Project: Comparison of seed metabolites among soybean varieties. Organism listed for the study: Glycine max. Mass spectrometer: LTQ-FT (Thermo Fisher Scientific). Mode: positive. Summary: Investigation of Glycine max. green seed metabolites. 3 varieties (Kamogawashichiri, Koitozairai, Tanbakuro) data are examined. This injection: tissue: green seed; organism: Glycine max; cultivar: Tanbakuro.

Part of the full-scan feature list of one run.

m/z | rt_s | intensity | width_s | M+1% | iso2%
360.144 | 1056 | 1.8e4 | 15 | 20 | -
748.318 | 1056 | 9.6e3 | 10 | 43 | -
579.164 | 1063 | 8.8e3 | 20 | - | -
380.032 | 1068 | 7.7e3 | 46 | - | -
579.149 | 1070 | 1.5e5 | 11 | 53 | 8
579.127 | 1070 | 2.2e4 | 15 | 40 | 6
1157.294 | 1070 | 1.6e4 | 11 | 63 | 24
1174.319 | 1070 | 8.9e3 | 11 | 73 | 30
289.570 | 1070 | 6.3e3 | 11 | 44 | -
967.323 | 1074 | 1.8e4 | 8 | 52 | -
984.351 | 1074 | 1.3e4 | 11 | 48 | -
406.207 | 1076 | 6.0e4 | 10 | 26 | -
794.381 | 1076 | 4.4e4 | 8 | 45 | -
777.354 | 1076 | 3.3e4 | 8 | 36 | -
227.128 | 1076 | 2.5e4 | 10 | 15 | -
406.196 | 1076 | 1.1e4 | 10 | - | -
406.214 | 1076 | 8.4e3 | 11 | 26 | -
389.184 | 1076 | 7.0e3 | 10 | - | -
227.127 | 1078 | 2.1e4 | 6 | 18 | -
389.180 | 1078 | 1.5e4 | 10 | 24 | -
856.324 | 1078 | 6.7e3 | 8 | - | -
1119.725 | 1078 | 6.5e3 | 13 | 32 | -
451.130 | 1082 | 1.6e4 | 13 | 23 | 17
235.180 | 1085 | 1.1e4 | 44 | 16 | -
468.150 | 1085 | 5.6e3 | 20 | 26 | -
451.123 | 1087 | 1.8e5 | 13 | 20 | 2
901.240 | 1087 | 3.6e4 | 13 | 51 | 18
451.110 | 1087 | 2.7e4 | 13 | 24 | -
1351.357 | 1087 | 1.9e4 | 9 | 70 | 32
918.268 | 1087 | 1.8e4 | 13 | 62 | 27
449.107 | 1087 | 1.2e4 | 11 | 44 | 104
225.559 | 1087 | 9.8e3 | 9 | 18 | -
225.562 | 1087 | 6.3e3 | 11 | - | -
901.186 | 1087 | 6.0e3 | 13 | 42 | -
225.558 | 1089 | 9.3e3 | 7 | 19 | -
235.180 | 1091 | 1.0e4 | 70 | 17 | -
408.223 | 1094 | 5.8e3 | 14 | - | -
481.098 | 1099 | 6.1e3 | 13 | 40 | -
1118.723 | 1101 | 8.9e3 | 28 | - | -
810.415 | 1107 | 1.3e4 | 30 | 36 | -
